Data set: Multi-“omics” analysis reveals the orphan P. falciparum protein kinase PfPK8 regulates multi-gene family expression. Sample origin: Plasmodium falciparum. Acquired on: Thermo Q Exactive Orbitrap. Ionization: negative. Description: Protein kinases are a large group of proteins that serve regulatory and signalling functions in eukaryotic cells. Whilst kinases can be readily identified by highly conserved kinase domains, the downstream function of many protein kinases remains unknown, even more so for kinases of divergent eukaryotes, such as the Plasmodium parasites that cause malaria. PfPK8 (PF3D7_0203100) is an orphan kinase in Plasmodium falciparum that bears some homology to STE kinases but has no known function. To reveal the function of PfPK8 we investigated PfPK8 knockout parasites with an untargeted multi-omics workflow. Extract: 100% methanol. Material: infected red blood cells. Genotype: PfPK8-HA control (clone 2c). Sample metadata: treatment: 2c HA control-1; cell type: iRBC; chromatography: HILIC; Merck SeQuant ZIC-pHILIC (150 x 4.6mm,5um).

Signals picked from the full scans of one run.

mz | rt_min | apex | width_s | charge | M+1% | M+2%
171.066 | 7.75 | 4.7e5 | 6 | - | - | -
522.285 | 7.75 | 4.7e5 | 5 | - | - | -
723.504 | 7.75 | 4.6e5 | 5 | 1 | 40 | -
185.082 | 7.75 | 4.3e5 | 11 | - | - | -
173.082 | 7.75 | 3.9e5 | 10 | - | - | -
245.103 | 7.75 | 3.6e5 | 5 | - | - | -
180.016 | 7.75 | 3.4e5 | 5 | - | - | -
113.061 | 7.75 | 3.1e5 | 6 | - | - | -
173.046 | 7.75 | 2.8e5 | 6 | - | - | -
145.087 | 7.75 | 2.7e5 | 6 | - | - | -
241.108 | 7.75 | 2.7e5 | 8 | - | - | -
131.071 | 7.75 | 2.7e5 | 6 | - | - | -
112.977 | 7.75 | 2.5e5 | 4 | - | - | -
227.093 | 7.75 | 2.3e5 | 6 | - | - | -
197.082 | 7.75 | 2.3e5 | 8 | - | - | -
169.051 | 7.75 | 2.2e5 | 5 | - | - | -
476.277 | 7.75 | 2.1e5 | 6 | - | - | -
185.119 | 7.75 | 2.1e5 | 11 | - | - | -
149.108 | 7.75 | 2.1e5 | 6 | - | - | -
217.108 | 7.75 | 2.1e5 | 5 | - | - | -
341.208 | 7.75 | 2.1e5 | 6 | - | - | -
169.087 | 7.75 | 2.1e5 | 7 | - | - | -
261.646 | 7.75 | 2.0e5 | 5 | - | - | -
187.134 | 7.75 | 2.0e5 | 7 | - | - | -
464.313 | 7.75 | 1.8e5 | 6 | - | - | -
155.072 | 7.75 | 1.8e5 | 9 | - | - | -
436.284 | 7.75 | 1.8e5 | 4 | - | - | -
553.398 | 7.75 | 1.8e5 | 4 | - | - | -
299.223 | 7.75 | 1.7e5 | 5 | - | - | -
243.124 | 7.75 | 1.6e5 | 6 | - | - | -
114.056 | 7.75 | 1.5e5 | 273 | - | - | -
271.119 | 7.75 | 1.5e5 | 9 | - | - | -
273.135 | 7.75 | 1.5e5 | 8 | - | - | -
201.114 | 7.75 | 1.5e5 | 15 | - | - | -
259.119 | 7.75 | 9.5e4 | 8 | - | - | -
183.066 | 7.75 | 9.1e4 | 8 | - | - | -
595.288 | 7.75 | 7.8e4 | 6 | - | - | -
193.072 | 7.75 | 6.5e4 | 65 | - | - | -
423.288 | 7.75 | 6.1e4 | 4 | - | - | -
298.275 | 7.75 | 6.0e4 | 5 | - | - | -
498.258 | 7.77 | 5.2e5 | 5 | 1 | 22 | -
483.318 | 7.77 | 5.0e5 | 6 | 1 | 33 | -
271.167 | 7.77 | 5.0e5 | 5 | - | - | -
525.236 | 7.77 | 4.8e5 | 4 | 1 | 25 | -
215.093 | 7.77 | 4.7e5 | 10 | - | - | -
391.209 | 7.77 | 4.5e5 | 4 | - | - | -
313.119 | 7.77 | 4.4e5 | 5 | - | - | -
584.357 | 7.77 | 4.3e5 | 6 | - | - | -
213.077 | 7.77 | 4.2e5 | 6 | - | - | -
540.331 | 7.77 | 4.1e5 | 5 | - | - | -
186.114 | 7.77 | 4.1e5 | 4 | - | - | -
413.240 | 7.77 | 4.1e5 | 5 | - | - | -
243.160 | 7.77 | 4.0e5 | 6 | - | - | -
482.330 | 7.77 | 3.9e5 | 3 | 2 | 57 | -
270.183 | 7.77 | 3.9e5 | 5 | - | - | -
468.246 | 7.77 | 3.9e5 | 5 | - | - | -
224.166 | 7.77 | 3.8e5 | 4 | - | - | -
155.035 | 7.77 | 3.8e5 | 4 | - | - | -
159.103 | 7.77 | 3.6e5 | 5 | - | - | -
187.061 | 7.77 | 3.4e5 | 5 | - | - | -
128.084 | 7.77 | 3.4e5 | 3 | - | - | -
285.207 | 7.77 | 3.3e5 | 6 | - | - | -
113.024 | 7.77 | 3.3e5 | 5 | - | - | -
229.145 | 7.77 | 3.1e5 | 5 | - | - | -
142.100 | 7.77 | 3.1e5 | 4 | - | - | -
965.665 | 7.77 | 2.9e5 | 5 | - | - | -
187.098 | 7.77 | 2.9e5 | 9 | - | - | -
1031.556 | 7.77 | 2.9e5 | 5 | 1 | 89 | -
199.061 | 7.77 | 2.9e5 | 6 | - | - | -
228.124 | 7.77 | 2.9e5 | 6 | - | - | -
143.083 | 7.77 | 2.8e5 | 82 | - | - | -
903.666 | 7.77 | 2.8e5 | 6 | - | - | -
513.833 | 7.77 | 2.8e5 | 4 | - | - | -
542.346 | 7.77 | 2.6e5 | 4 | - | - | -
455.322 | 7.77 | 2.6e5 | 7 | - | - | -
99.045 | 7.77 | 2.5e5 | 8 | - | - | -
582.342 | 7.77 | 2.5e5 | 5 | 1 | 54 | -
152.072 | 7.77 | 2.5e5 | 5 | - | - | -
411.274 | 7.77 | 2.5e5 | 6 | 2 | 48 | -
229.108 | 7.77 | 2.5e5 | 6 | - | - | -
313.213 | 7.77 | 2.4e5 | 5 | - | - | -
465.309 | 7.77 | 2.4e5 | 5 | - | - | -
271.191 | 7.77 | 2.3e5 | 5 | - | - | -
468.307 | 7.77 | 2.3e5 | 6 | 1 | 33 | -
355.224 | 7.77 | 2.3e5 | 5 | - | - | -
126.056 | 7.77 | 2.3e5 | 6 | - | - | -
366.215 | 7.77 | 2.2e5 | 5 | - | - | -
448.307 | 7.77 | 2.2e5 | 4 | - | - | -
666.416 | 7.77 | 2.1e5 | 4 | - | - | -
213.114 | 7.77 | 2.0e5 | 8 | - | - | -
141.056 | 7.77 | 1.9e5 | 5 | - | - | -
135.092 | 7.77 | 1.9e5 | 4 | - | - | -
97.066 | 7.77 | 1.9e5 | 4 | - | - | -
239.140 | 7.77 | 1.7e5 | 9 | - | - | -
524.360 | 7.77 | 1.7e5 | 4 | - | - | -
471.319 | 7.77 | 1.7e5 | 4 | - | - | -
281.153 | 7.77 | 1.7e5 | 4 | - | - | -
99.056 | 7.77 | 1.6e5 | 4 | - | - | -
417.199 | 7.77 | 1.6e5 | 7 | - | - | -
231.087 | 7.77 | 1.6e5 | 5 | - | - | -
255.135 | 7.77 | 1.6e5 | 6 | - | - | -
812.971 | 7.77 | 1.6e5 | 4 | 2 | 59 | -
408.226 | 7.77 | 1.6e5 | 4 | - | - | -
125.061 | 7.77 | 1.5e5 | 6 | - | - | -
261.136 | 7.77 | 1.5e5 | 5 | - | - | -
150.056 | 7.77 | 1.3e5 | 3 | - | - | -
394.209 | 7.77 | 1.3e5 | 4 | - | - | -
257.103 | 7.77 | 1.2e5 | 12 | - | - | -
203.093 | 7.77 | 1.1e5 | 8 | - | - | -
231.124 | 7.77 | 9.8e4 | 3 | - | - | -
213.012 | 7.77 | 8.2e4 | 5 | - | - | -
344.537 | 7.77 | 7.8e4 | 4 | - | - | -
356.220 | 7.77 | 7.6e4 | 7 | - | - | -
178.051 | 7.77 | 7.5e4 | 4 | - | - | -
316.167 | 7.77 | 7.3e4 | 5 | - | - | -
135.045 | 7.77 | 7.2e4 | 6 | - | - | -
755.502 | 7.77 | 6.6e4 | 5 | - | - | -
175.061 | 7.77 | 6.6e4 | 9 | - | - | -
211.134 | 7.77 | 6.1e4 | 28 | - | - | -
197.118 | 7.77 | 5.9e4 | 15 | - | - | -
139.077 | 7.77 | 5.2e4 | 6 | - | - | -
85.029 | 7.79 | 4.8e5 | 4 | - | - | -
133.992 | 7.79 | 4.2e5 | 4 | - | - | -
440.252 | 7.79 | 3.3e5 | 5 | 1 | 29 | -
457.247 | 7.79 | 3.2e5 | 6 | 2 | 60 | -
471.263 | 7.79 | 3.2e5 | 7 | - | - | -
170.082 | 7.79 | 2.9e5 | 6 | - | - | -
586.330 | 7.79 | 2.9e5 | 5 | - | - | -
115.040 | 7.79 | 2.8e5 | 7 | - | - | -
121.076 | 7.79 | 2.7e5 | 4 | - | - | -
221.093 | 7.79 | 2.6e5 | 5 | - | - | -
133.087 | 7.79 | 2.5e5 | 5 | - | - | -
296.082 | 7.79 | 2.5e5 | 4 | - | - | -
515.679 | 7.79 | 2.2e5 | 6 | - | - | -
257.176 | 7.79 | 2.2e5 | 6 | - | - | -
125.036 | 7.79 | 2.1e5 | 5 | - | - | -
112.993 | 7.79 | 2.1e5 | 40 | - | - | -
369.189 | 7.79 | 2.0e5 | 5 | - | - | -
251.104 | 7.79 | 1.9e5 | 6 | - | - | -
208.062 | 7.79 | 1.7e5 | 4 | - | - | -
693.492 | 7.79 | 1.6e5 | 5 | - | - | -
158.082 | 7.79 | 1.5e5 | 4 | - | - | -
230.140 | 7.79 | 1.4e5 | 3 | - | - | -
568.363 | 7.79 | 1.3e5 | 7 | - | - | -
381.124 | 7.79 | 1.3e5 | 4 | - | - | -
288.157 | 7.79 | 1.3e5 | 4 | - | - | -
103.040 | 7.79 | 1.2e5 | 4 | - | - | -
245.151 | 7.79 | 1.2e5 | 5 | - | - | -
564.247 | 7.79 | 1.1e5 | 3 | - | - | -
243.087 | 7.79 | 1.1e5 | 8 | - | - | -
660.280 | 7.79 | 1.1e5 | 7 | - | - | -
408.283 | 7.79 | 8.3e4 | 4 | - | - | -
172.098 | 7.79 | 6.7e4 | 7 | - | - | -
501.665 | 7.80 | 3.1e5 | 7 | - | - | -
514.673 | 7.80 | 3.1e5 | 7 | - | - | -
470.254 | 7.80 | 2.8e5 | 7 | 2 | 53 | -
564.316 | 7.80 | 1.3e5 | 6 | - | - | -
498.338 | 7.80 | 1.1e5 | 5 | - | - | -
295.141 | 7.80 | 9.8e4 | 5 | - | - | -
325.184 | 7.80 | 9.5e4 | 34 | - | - | -
380.257 | 7.80 | 9.0e4 | 5 | - | - | -
454.317 | 7.82 | 4.2e5 | 10 | - | - | -
426.286 | 7.82 | 2.0e5 | 28 | - | - | -
191.083 | 7.82 | 9.6e4 | 6 | - | - | -
456.239 | 7.82 | 8.1e4 | 7 | - | - | -
256.167 | 7.82 | 7.4e4 | 6 | - | - | -
1030.353 | 7.82 | 5.9e4 | 6 | - | - | -
563.312 | 7.83 | 1.4e5 | 6 | - | - | -
164.072 | 7.83 | 6.7e4 | 4 | - | - | -
110.976 | 7.83 | 5.0e4 | 11 | - | - | -
702.511 | 7.85 | 7.0e4 | 56 | - | - | -
699.488 | 7.85 | 5.5e4 | 8 | - | - | -
200.174 | 7.85 | 5.4e4 | 48 | - | - | -
112.979 | 7.86 | 1.2e5 | 6 | - | - | -
823.591 | 7.86 | 7.6e4 | 32 | - | - | -
257.239 | 7.86 | 5.2e4 | 66 | - | - | -
297.066 | 7.89 | 2.3e5 | 10 | 1 | 13 | -
701.513 | 7.89 | 5.1e4 | 42 | - | - | -
673.481 | 7.93 | 7.6e4 | 45 | - | - | -
135.031 | 7.93 | 7.3e4 | 9 | - | - | -
850.615 | 7.94 | 6.6e4 | 33 | - | - | -
112.998 | 7.94 | 5.0e4 | 12 | - | - | -
714.508 | 7.96 | 1.3e5 | 63 | - | - | -
688.493 | 7.96 | 6.1e4 | 44 | - | - | -
731.544 | 7.96 | 5.3e4 | 45 | - | - | -
862.554 | 7.97 | 9.3e4 | 63 | - | - | -
87.009 | 7.99 | 4.9e5 | 7 | - | - | -
382.174 | 8.02 | 1.3e5 | 62 | 1 | 22 | -
846.585 | 8.02 | 8.4e4 | 39 | 1 | 42 | -
213.186 | 8.02 | 6.4e4 | 64 | - | - | -
767.543 | 8.02 | 6.2e4 | 50 | - | - | -
535.290 | 8.04 | 5.3e4 | 20 | 1 | 22 | 43
112.994 | 8.06 | 1.7e5 | 8 | - | - | -
112.979 | 8.06 | 1.4e5 | 8 | - | - | -
195.033 | 8.06 | 6.7e4 | 34 | - | - | -
88.040 | 8.06 | 5.5e4 | 59 | - | - | -
112.972 | 8.07 | 5.0e4 | 23 | - | - | -
132.013 | 8.09 | 1.0e5 | 36 | - | - | -
416.187 | 8.11 | 1.4e5 | 73 | - | - | -
764.519 | 8.11 | 6.7e4 | 50 | - | - | -
885.550 | 8.14 | 5.3e4 | 41 | - | - | -
818.556 | 8.14 | 5.1e4 | 32 | - | - | -
369.189 | 8.15 | 5.3e4 | 28 | - | - | -
169.098 | 8.17 | 1.7e5 | 70 | - | - | -
193.124 | 8.17 | 5.1e4 | 44 | - | - | -
217.119 | 8.19 | 5.2e5 | 46 | - | - | -
150.056 | 8.19 | 7.4e4 | 11 | - | - | -
865.573 | 8.19 | 7.3e4 | 59 | 1 | 32 | -
112.974 | 8.20 | 5.4e4 | 13 | - | - | -
760.515 | 8.22 | 8.4e4 | 60 | - | - | -
112.977 | 8.24 | 2.0e5 | 25 | - | - | -
144.067 | 8.24 | 1.8e5 | 79 | - | - | -
218.123 | 8.24 | 6.1e4 | 37 | - | - | -
116.960 | 8.25 | 8.9e4 | 59 | - | - | -
792.550 | 8.25 | 8.4e4 | 57 | - | - | -
277.120 | 8.25 | 7.1e4 | 39 | - | - | -
529.241 | 8.25 | 5.4e4 | 26 | 1 | 49 | -
267.147 | 8.27 | 1.6e5 | 40 | - | - | -
401.183 | 8.27 | 8.8e4 | 37 | 1 | 29 | -
597.387 | 8.27 | 8.6e4 | 40 | - | - | -
164.035 | 8.30 | 3.0e5 | 61 | - | - | -
112.996 | 8.30 | 9.5e4 | 13 | - | - | -
100.986 | 8.32 | 1.8e5 | 79 | - | - | -
665.327 | 8.32 | 7.5e4 | 31 | - | - | -
332.147 | 8.32 | 7.1e4 | 51 | - | - | -
312.266 | 8.32 | 5.9e4 | 61 | - | - | -
89.024 | 8.33 | 3.0e5 | 15 | - | - | -
260.104 | 8.38 | 6.6e4 | 41 | - | - | -
144.976 | 8.40 | 8.0e4 | 61 | - | - | -
112.992 | 8.43 | 1.2e5 | 22 | - | - | -
301.140 | 8.43 | 6.3e4 | 31 | - | - | -
249.055 | 8.44 | 1.2e5 | 38 | - | - | -
834.526 | 8.48 | 5.1e4 | 43 | - | - | -
300.136 | 8.51 | 4.1e5 | 37 | - | - | -
181.072 | 8.53 | 8.1e4 | 66 | - | - | -
311.169 | 8.53 | 7.7e4 | 64 | - | - | -
116.929 | 8.53 | 6.8e4 | 67 | - | - | -
298.190 | 8.54 | 8.0e4 | 45 | - | - | -
112.994 | 8.56 | 1.6e5 | 8 | - | - | -
218.104 | 8.56 | 1.2e5 | 31 | - | - | -
98.967 | 8.62 | 6.3e4 | 17 | - | - | -
257.151 | 8.64 | 2.1e5 | 52 | - | - | -
127.897 | 8.64 | 6.0e4 | 15 | - | - | -
715.472 | 8.64 | 5.7e4 | 7 | - | - | -
132.868 | 8.64 | 5.1e4 | 20 | - | - | -
213.125 | 8.66 | 1.4e5 | 46 | - | - | -
89.020 | 8.67 | 6.3e4 | 7 | - | - | -
705.424 | 8.67 | 5.2e4 | 21 | - | - | -
215.129 | 8.69 | 6.8e4 | 33 | - | - | -
714.517 | 8.70 | 8.4e4 | 13 | - | - | -
130.051 | 8.72 | 1.7e5 | 43 | - | - | -
255.089 | 8.73 | 2.4e5 | 14 | 1 | 17 | -
112.993 | 8.73 | 1.8e5 | 14 | - | - | -
260.077 | 8.73 | 7.2e4 | 23 | - | - | -
186.056 | 8.73 | 7.0e4 | 10 | - | - | -
608.335 | 8.73 | 5.1e4 | 7 | - | - | -
917.601 | 8.75 | 2.1e5 | 41 | - | - | -
112.996 | 8.80 | 1.2e5 | 7 | - | - | -
259.130 | 8.80 | 1.0e5 | 53 | - | - | -
103.015 | 8.80 | 7.3e4 | 66 | - | - | -
244.130 | 8.82 | 6.2e4 | 56 | - | - | -
237.052 | 8.83 | 1.3e5 | 10 | - | - | -
954.623 | 8.83 | 6.5e4 | 23 | - | - | -
385.173 | 8.83 | 5.5e4 | 27 | - | - | -
607.350 | 8.85 | 7.2e4 | 25 | - | - | -
637.350 | 8.85 | 7.1e4 | 17 | - | - | -
101.736 | 8.85 | 5.2e4 | 41 | - | - | -
112.977 | 8.86 | 1.9e5 | 21 | - | - | -
654.286 | 8.86 | 8.4e4 | 25 | - | - | -
261.069 | 8.86 | 5.2e4 | 17 | - | - | -
692.431 | 8.89 | 5.1e4 | 18 | - | - | -
341.147 | 8.91 | 2.2e5 | 28 | 1 | 13 | -
495.249 | 8.91 | 7.8e4 | 14 | - | - | -
114.990 | 8.91 | 5.2e4 | 7 | - | - | -
237.130 | 8.92 | 1.7e5 | 3 | - | - | -
513.146 | 8.94 | 1.9e5 | 50 | - | - | -
624.337 | 8.94 | 7.3e4 | 13 | - | - | -
275.048 | 8.96 | 1.3e5 | 41 | - | - | -
790.549 | 8.96 | 7.1e4 | 13 | - | - | -
735.271 | 8.97 | 2.6e5 | 74 | - | - | -
93.973 | 9.00 | 7.0e4 | 7 | - | - | -
253.217 | 9.00 | 5.9e4 | 5 | - | - | -
579.245 | 9.02 | 1.5e5 | 24 | - | - | -
161.046 | 9.02 | 5.7e4 | 3 | - | - | -
93.973 | 9.03 | 7.7e4 | 5 | - | - | -
918.602 | 9.03 | 6.6e4 | 34 | - | - | -
269.249 | 9.05 | 7.6e4 | 8 | - | - | -
297.243 | 9.10 | 7.9e4 | 10 | - | - | -
1172.497 | 9.10 | 6.4e4 | 8 | - | - | -
460.200 | 9.11 | 1.5e5 | 11 | - | - | -
134.047 | 9.11 | 6.2e4 | 12 | - | - | -
851.489 | 9.13 | 2.0e5 | 15 | 1 | 55 | 34
238.120 | 9.13 | 8.9e4 | 16 | - | - | -
160.062 | 9.14 | 7.5e4 | 12 | - | - | -
675.390 | 9.16 | 3.4e5 | 13 | 1 | 43 | -
696.300 | 9.16 | 1.6e5 | 11 | - | - | -
112.997 | 9.16 | 9.8e4 | 13 | - | - | -
214.833 | 9.16 | 8.7e4 | 6 | - | - | -
89.018 | 9.18 | 4.2e5 | 10 | - | - | -
112.977 | 9.18 | 1.8e5 | 11 | - | - | -
475.118 | 9.18 | 1.1e5 | 13 | - | - | -
516.331 | 9.18 | 1.0e5 | 25 | - | - | -
238.069 | 9.18 | 9.7e4 | 7 | - | - | -
131.091 | 9.18 | 9.6e4 | 24 | - | - | -
237.039 | 9.19 | 1.4e5 | 6 | - | - | -
89.033 | 9.19 | 1.2e5 | 8 | - | - | -
498.175 | 9.22 | 2.0e5 | 53 | - | - | -
499.172 | 9.22 | 1.0e5 | 5 | - | - | -
105.936 | 9.22 | 9.3e4 | 55 | - | - | -
173.093 | 9.26 | 1.1e5 | 22 | - | - | -
199.097 | 9.26 | 7.4e4 | 8 | - | - | -
328.045 | 9.30 | 1.2e5 | 10 | - | - | -
93.973 | 9.32 | 1.2e5 | 13 | - | - | -
103.999 | 9.32 | 7.6e4 | 8 | - | - | -
448.180 | 9.33 | 2.1e5 | 64 | - | - | -
91.028 | 9.35 | 1.5e5 | 29 | - | - | -
214.833 | 9.35 | 1.1e5 | 6 | - | - | -
212.835 | 9.35 | 9.5e4 | 11 | - | - | -
237.137 | 9.38 | 4.0e5 | 22 | - | - | -
217.083 | 9.40 | 2.3e5 | 30 | - | - | -
412.220 | 9.40 | 1.6e5 | 17 | - | - | -
89.033 | 9.40 | 1.5e5 | 12 | - | - | -
864.571 | 9.40 | 1.4e5 | 12 | - | - | -
475.118 | 9.41 | 1.9e5 | 8 | - | - | -
94.980 | 9.45 | 1.7e5 | 122 | - | - | -
736.274 | 9.46 | 1.0e5 | 19 | - | - | -
171.103 | 9.51 | 1.4e5 | 8 | - | - | -
821.575 | 9.51 | 6.8e4 | 13 | - | - | -
89.030 | 9.54 | 2.0e5 | 3 | - | - | -
112.994 | 9.54 | 1.8e5 | 4 | - | - | -
112.975 | 9.54 | 7.7e4 | 9 | - | - | -
455.182 | 9.56 | 2.2e5 | 22 | - | - | -
475.262 | 9.56 | 2.0e5 | 9 | - | - | -
259.130 | 9.56 | 1.4e5 | 6 | - | - | -
125.900 | 9.57 | 2.9e5 | 128 | - | - | -
93.973 | 9.57 | 1.5e5 | 13 | - | - | -
495.250 | 9.57 | 5.4e4 | 11 | - | - | -
1189.989 | 9.59 | 2.3e5 | 5 | - | - | -
301.088 | 9.59 | 2.1e5 | 11 | - | - | -
244.129 | 9.59 | 8.7e4 | 13 | - | - | -
237.152 | 9.64 | 1.3e5 | 17 | - | - | -
127.898 | 9.64 | 9.7e4 | 14 | - | - | -
475.164 | 9.67 | 1.9e5 | 13 | - | - | -
93.973 | 9.67 | 1.7e5 | 5 | - | - | -
237.138 | 9.68 | 5.1e5 | 15 | - | - | -
369.250 | 9.68 | 5.9e4 | 16 | - | - | -
479.187 | 9.70 | 5.8e4 | 23 | - | - | -
165.041 | 9.70 | 5.4e4 | 22 | - | - | -
341.183 | 9.71 | 3.4e5 | 25 | - | - | -
185.106 | 9.71 | 2.0e5 | 24 | - | - | -
623.334 | 9.73 | 2.0e5 | 54 | - | - | -
201.114 | 9.73 | 1.1e5 | 17 | - | - | -
119.050 | 9.73 | 6.6e4 | 43 | - | - | -
609.318 | 9.75 | 1.7e5 | 9 | - | - | -
155.010 | 9.76 | 3.9e5 | 23 | - | - | -
835.535 | 9.76 | 5.1e4 | 5 | - | - | -
185.112 | 9.78 | 1.4e5 | 9 | - | - | -
786.530 | 9.78 | 5.4e4 | 6 | - | - | -
475.118 | 9.79 | 2.5e5 | 16 | - | - | -
1189.989 | 9.79 | 1.8e5 | 11 | - | - | -
579.282 | 9.79 | 1.2e5 | 9 | - | - | -
112.978 | 9.81 | 1.9e5 | 24 | - | - | -
279.234 | 9.81 | 5.9e4 | 17 | - | - | -
1192.486 | 9.82 | 5.4e4 | 11 | - | - | -
475.164 | 9.85 | 2.4e5 | 7 | - | - | -
173.045 | 9.85 | 1.1e5 | 18 | - | - | -
143.083 | 9.87 | 1.5e5 | 9 | - | - | -
237.001 | 9.87 | 1.2e5 | 6 | - | - | -
185.082 | 9.87 | 6.2e4 | 9 | - | - | -
237.145 | 9.89 | 1.9e5 | 7 | - | - | -
691.431 | 9.90 | 2.7e5 | 43 | - | - | -
214.145 | 9.92 | 1.1e5 | 7 | - | - | -
317.126 | 9.93 | 1.9e5 | 23 | - | - | -
213.161 | 9.93 | 1.6e5 | 17 | - | - | -
143.108 | 9.95 | 2.2e5 | 13 | - | - | -
93.973 | 9.95 | 2.1e5 | 18 | - | - | -
99.045 | 9.95 | 7.0e4 | 21 | - | - | -
241.091 | 9.96 | 1.3e5 | 5 | - | - | -
417.189 | 9.96 | 1.2e5 | 17 | - | - | -
123.902 | 9.99 | 4.1e5 | 256 | - | - | -
486.195 | 9.99 | 1.7e5 | 18 | - | - | -
214.832 | 9.99 | 6.1e4 | 9 | - | - | -
372.223 | 10.01 | 1.1e5 | 23 | - | - | -
152.019 | 10.01 | 6.7e4 | 17 | - | - | -
164.035 | 10.02 | 2.4e5 | 70 | - | - | -
357.090 | 10.02 | 5.9e4 | 24 | - | - | -
103.015 | 10.02 | 5.0e4 | 17 | - | - | -
513.147 | 10.04 | 1.5e5 | 14 | - | - | -
311.170 | 10.06 | 1.0e5 | 13 | - | - | -
248.098 | 10.06 | 6.7e4 | 13 | - | - | -
103.999 | 10.06 | 6.5e4 | 14 | - | - | -
171.103 | 10.07 | 1.4e5 | 6 | - | - | -
954.388 | 10.07 | 1.3e5 | 11 | - | - | -
692.433 | 10.07 | 5.6e4 | 13 | - | - | -
607.351 | 10.09 | 5.2e4 | 7 | - | - | -
238.115 | 10.10 | 2.5e5 | 4 | - | - | -
237.145 | 10.10 | 2.1e5 | 5 | - | - | -
487.306 | 10.10 | 1.7e5 | 13 | - | - | -
93.973 | 10.12 | 1.8e5 | 13 | - | - | -
279.234 | 10.12 | 6.0e4 | 5 | - | - | -
